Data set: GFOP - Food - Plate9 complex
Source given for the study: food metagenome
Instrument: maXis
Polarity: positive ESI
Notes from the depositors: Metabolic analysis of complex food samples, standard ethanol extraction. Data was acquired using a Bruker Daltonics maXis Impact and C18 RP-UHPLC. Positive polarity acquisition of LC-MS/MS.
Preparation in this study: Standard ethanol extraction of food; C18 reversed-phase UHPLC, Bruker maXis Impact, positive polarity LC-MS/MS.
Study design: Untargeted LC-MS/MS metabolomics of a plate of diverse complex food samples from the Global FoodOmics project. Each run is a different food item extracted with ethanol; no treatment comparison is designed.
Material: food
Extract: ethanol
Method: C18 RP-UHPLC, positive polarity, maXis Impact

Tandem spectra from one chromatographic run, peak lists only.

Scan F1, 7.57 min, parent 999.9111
mz[111.081]=13
mz[726.309]=12
mz[739.332]=14
mz[756.324]=13
mz[769.343]=19
mz[769.848]=12
mz[799.351]=13
mz[969.399]=25
mz[969.904]=22
mz[970.403]=13
mz[996.402]=23
mz[996.905]=23
mz[997.405]=21
mz[999.912]=100

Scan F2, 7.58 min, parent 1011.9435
mz[411.239]=58
mz[441.249]=74
mz[441.751]=47
mz[471.259]=79
mz[471.760]=59
mz[501.270]=100
mz[501.772]=65
mz[531.279]=95
mz[531.783]=69
mz[561.290]=87
mz[561.791]=59
mz[591.299]=68
mz[591.802]=55
mz[621.310]=50

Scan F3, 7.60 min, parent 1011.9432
mz[381.228]=50
mz[411.240]=66
mz[441.249]=89
mz[441.751]=45
mz[471.260]=90
mz[471.761]=59
mz[501.270]=100
mz[501.772]=67
mz[531.280]=95
mz[531.782]=75
mz[561.290]=76
mz[561.792]=60
mz[591.300]=63
mz[621.310]=47

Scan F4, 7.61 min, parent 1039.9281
mz[111.080]=49
mz[752.342]=32
mz[769.328]=35
mz[782.353]=45
mz[782.855]=43
mz[799.339]=39
mz[799.841]=34
mz[812.361]=66
mz[812.863]=47
mz[842.372]=49
mz[842.873]=43
mz[1012.418]=67
mz[1012.917]=61
mz[1039.921]=100

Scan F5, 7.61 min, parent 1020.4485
mz[381.229]=48
mz[411.240]=64
mz[441.249]=81
mz[441.752]=50
mz[471.260]=92
mz[471.761]=54
mz[501.270]=100
mz[501.772]=65
mz[531.280]=94
mz[531.782]=73
mz[561.290]=84
mz[561.792]=62
mz[591.300]=60
mz[591.802]=48

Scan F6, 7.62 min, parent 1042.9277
mz[111.080]=11
mz[769.328]=10
mz[782.350]=11
mz[782.852]=10
mz[812.360]=15
mz[812.863]=12
mz[842.370]=11
mz[842.873]=12
mz[1012.418]=16
mz[1012.918]=14
mz[1039.418]=20
mz[1039.918]=21
mz[1040.419]=14
mz[1042.928]=100

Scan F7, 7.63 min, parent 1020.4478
mz[411.240]=55
mz[441.249]=72
mz[441.751]=45
mz[471.260]=87
mz[471.762]=56
mz[501.269]=95
mz[501.773]=57
mz[531.280]=100
mz[531.781]=73
mz[561.290]=89
mz[561.792]=72
mz[591.301]=69
mz[591.801]=54
mz[621.311]=53

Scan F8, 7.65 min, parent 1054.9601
mz[424.247]=68
mz[454.256]=70
mz[484.266]=83
mz[484.768]=54
mz[514.277]=100
mz[514.780]=60
mz[544.286]=95
mz[544.788]=65
mz[574.297]=91
mz[574.799]=67
mz[604.307]=81
mz[604.808]=56
mz[634.317]=62
mz[634.818]=51

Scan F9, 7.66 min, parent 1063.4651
mz[424.246]=62
mz[454.257]=80
mz[484.268]=88
mz[484.768]=58
mz[514.276]=100
mz[514.779]=67
mz[544.287]=100
mz[544.789]=77
mz[574.297]=97
mz[574.799]=78
mz[604.307]=92
mz[604.809]=71
mz[634.317]=68
mz[634.819]=59

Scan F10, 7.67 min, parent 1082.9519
mz[111.081]=46
mz[765.350]=32
mz[782.337]=29
mz[795.360]=34
mz[825.367]=36
mz[825.871]=34
mz[855.379]=47
mz[855.883]=51
mz[885.386]=37
mz[885.890]=36
mz[1055.436]=56
mz[1055.938]=56
mz[1056.440]=35
mz[1082.938]=100

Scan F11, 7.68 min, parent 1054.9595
mz[424.247]=61
mz[454.256]=75
mz[484.267]=84
mz[484.768]=59
mz[514.277]=100
mz[514.779]=66
mz[544.287]=91
mz[544.789]=65
mz[574.297]=93
mz[574.799]=70
mz[604.307]=82
mz[604.808]=61
mz[634.316]=54
mz[634.817]=53

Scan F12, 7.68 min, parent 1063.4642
mz[424.246]=52
mz[454.256]=66
mz[484.268]=80
mz[484.768]=59
mz[514.277]=98
mz[514.779]=65
mz[544.287]=100
mz[544.789]=74
mz[574.297]=98
mz[574.799]=73
mz[604.306]=89
mz[604.809]=67
mz[634.317]=68
mz[634.818]=59

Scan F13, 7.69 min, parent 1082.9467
mz[111.080]=42
mz[804.863]=29
mz[812.343]=30
mz[825.365]=41
mz[825.870]=38
mz[842.353]=35
mz[855.377]=45
mz[855.880]=40
mz[885.389]=39
mz[885.888]=47
mz[1055.434]=63
mz[1055.937]=56
mz[1056.437]=34
mz[1082.938]=100

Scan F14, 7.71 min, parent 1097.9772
mz[437.253]=67
mz[467.264]=65
mz[497.274]=77
mz[527.284]=90
mz[527.787]=57
mz[557.295]=100
mz[557.796]=64
mz[587.305]=92
mz[587.807]=72
mz[617.315]=86
mz[617.817]=62
mz[647.324]=68
mz[647.826]=55
mz[677.335]=59

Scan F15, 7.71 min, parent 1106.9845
mz[437.255]=70
mz[467.264]=74
mz[497.274]=92
mz[527.285]=92
mz[527.786]=58
mz[557.294]=100
mz[557.797]=70
mz[587.304]=96
mz[587.806]=80
mz[617.315]=100
mz[617.816]=73
mz[647.324]=80
mz[647.826]=65
mz[677.335]=59

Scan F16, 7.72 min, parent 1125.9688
mz[111.080]=58
mz[817.368]=37
mz[838.373]=37
mz[838.876]=42
mz[868.384]=41
mz[868.886]=35
mz[898.395]=51
mz[898.897]=46
mz[928.407]=47
mz[928.909]=44
mz[1098.451]=56
mz[1098.954]=62
mz[1099.453]=42
mz[1125.956]=100

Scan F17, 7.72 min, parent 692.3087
mz[133.085]=68
mz[143.085]=100
mz[155.085]=37
mz[171.115]=40
mz[177.115]=47
mz[223.149]=52
mz[251.825]=50
mz[252.158]=46
mz[263.162]=37
mz[271.832]=83
mz[272.167]=63
mz[291.843]=84
mz[311.846]=37
mz[312.181]=48

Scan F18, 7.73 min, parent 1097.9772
mz[437.255]=70
mz[467.264]=78
mz[497.274]=87
mz[497.776]=60
mz[527.285]=96
mz[527.787]=62
mz[557.295]=96
mz[557.797]=67
mz[587.305]=100
mz[587.807]=71
mz[617.315]=96
mz[617.815]=71
mz[647.324]=77
mz[677.334]=56

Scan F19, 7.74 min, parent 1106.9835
mz[437.254]=59
mz[467.263]=61
mz[497.275]=83
mz[527.285]=88
mz[527.787]=62
mz[557.295]=99
mz[557.797]=66
mz[587.305]=99
mz[587.806]=80
mz[617.314]=100
mz[617.816]=68
mz[647.324]=79
mz[647.827]=63
mz[677.335]=64

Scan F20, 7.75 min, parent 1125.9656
mz[111.080]=52
mz[808.364]=35
mz[808.866]=32
mz[847.380]=31
mz[868.387]=41
mz[868.886]=47
mz[898.395]=49
mz[898.897]=57
mz[928.404]=43
mz[928.907]=43
mz[1098.451]=59
mz[1098.952]=70
mz[1099.453]=44
mz[1125.956]=100

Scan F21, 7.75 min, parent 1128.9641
mz[111.080]=11
mz[838.377]=10
mz[868.388]=9
mz[898.396]=12
mz[898.896]=9
mz[928.404]=9
mz[928.908]=9
mz[1098.450]=14
mz[1098.955]=16
mz[1099.456]=10
mz[1125.456]=15
mz[1125.955]=19
mz[1126.457]=13
mz[1128.965]=100

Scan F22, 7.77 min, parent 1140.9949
mz[480.272]=64
mz[510.281]=80
mz[540.293]=88
mz[540.794]=63
mz[570.302]=95
mz[570.805]=64
mz[600.313]=97
mz[600.815]=72
mz[630.323]=100
mz[630.824]=75
mz[660.332]=86
mz[660.834]=69
mz[690.343]=77
mz[690.845]=63

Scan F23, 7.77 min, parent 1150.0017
mz[480.272]=65
mz[510.282]=76
mz[540.293]=83
mz[540.794]=55
mz[570.303]=86
mz[570.803]=66
mz[600.312]=100
mz[600.814]=69
mz[630.322]=97
mz[630.825]=76
mz[660.333]=95
mz[660.835]=69
mz[690.342]=77
mz[690.845]=59

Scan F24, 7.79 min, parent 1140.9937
mz[450.263]=63
mz[480.271]=73
mz[510.284]=88
mz[540.292]=90
mz[540.794]=63
mz[570.303]=100
mz[570.804]=73
mz[600.313]=95
mz[600.814]=64
mz[630.323]=94
mz[630.824]=70
mz[660.332]=93
mz[660.834]=71
mz[690.342]=70

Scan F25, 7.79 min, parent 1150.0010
mz[480.273]=70
mz[510.283]=80
mz[540.293]=92
mz[570.303]=92
mz[570.804]=63
mz[600.313]=94
mz[600.815]=74
mz[630.323]=100
mz[630.824]=71
mz[660.333]=95
mz[660.834]=74
mz[690.343]=79
mz[690.845]=56
mz[720.353]=61

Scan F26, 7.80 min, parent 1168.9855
mz[111.081]=43
mz[145.101]=33
mz[851.383]=37
mz[881.392]=37
mz[881.894]=44
mz[911.404]=46
mz[911.905]=45
mz[941.413]=46
mz[941.915]=47
mz[971.921]=39
mz[1141.469]=63
mz[1141.972]=66
mz[1142.475]=48
mz[1168.975]=100

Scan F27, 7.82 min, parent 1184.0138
mz[463.270]=64
mz[493.279]=64
mz[523.290]=76
mz[553.301]=85
mz[583.309]=100
mz[583.812]=64
mz[613.320]=100
mz[613.822]=65
mz[643.331]=98
mz[643.832]=67
mz[673.342]=96
mz[673.843]=79
mz[703.349]=72
mz[733.361]=62

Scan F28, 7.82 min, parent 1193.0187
mz[493.279]=67
mz[523.289]=77
mz[553.301]=80
mz[583.310]=96
mz[583.811]=64
mz[613.320]=98
mz[613.821]=73
mz[643.330]=100
mz[643.831]=71
mz[673.341]=96
mz[673.841]=73
mz[703.351]=85
mz[703.850]=62
mz[733.361]=71

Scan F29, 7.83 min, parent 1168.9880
mz[111.081]=60
mz[821.374]=43
mz[851.386]=44
mz[851.885]=42
mz[881.392]=44
mz[911.403]=52
mz[911.910]=50
mz[941.414]=53
mz[941.915]=58
mz[971.921]=50
mz[1141.469]=82
mz[1141.970]=100
mz[1142.474]=67
mz[1168.975]=92

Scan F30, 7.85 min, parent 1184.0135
mz[493.280]=61
mz[523.289]=74
mz[553.300]=78
mz[553.802]=58
mz[583.310]=85
mz[583.812]=63
mz[613.320]=100
mz[613.821]=60
mz[643.331]=84
mz[643.831]=68
mz[673.340]=90
mz[673.843]=68
mz[703.350]=76
mz[733.360]=61
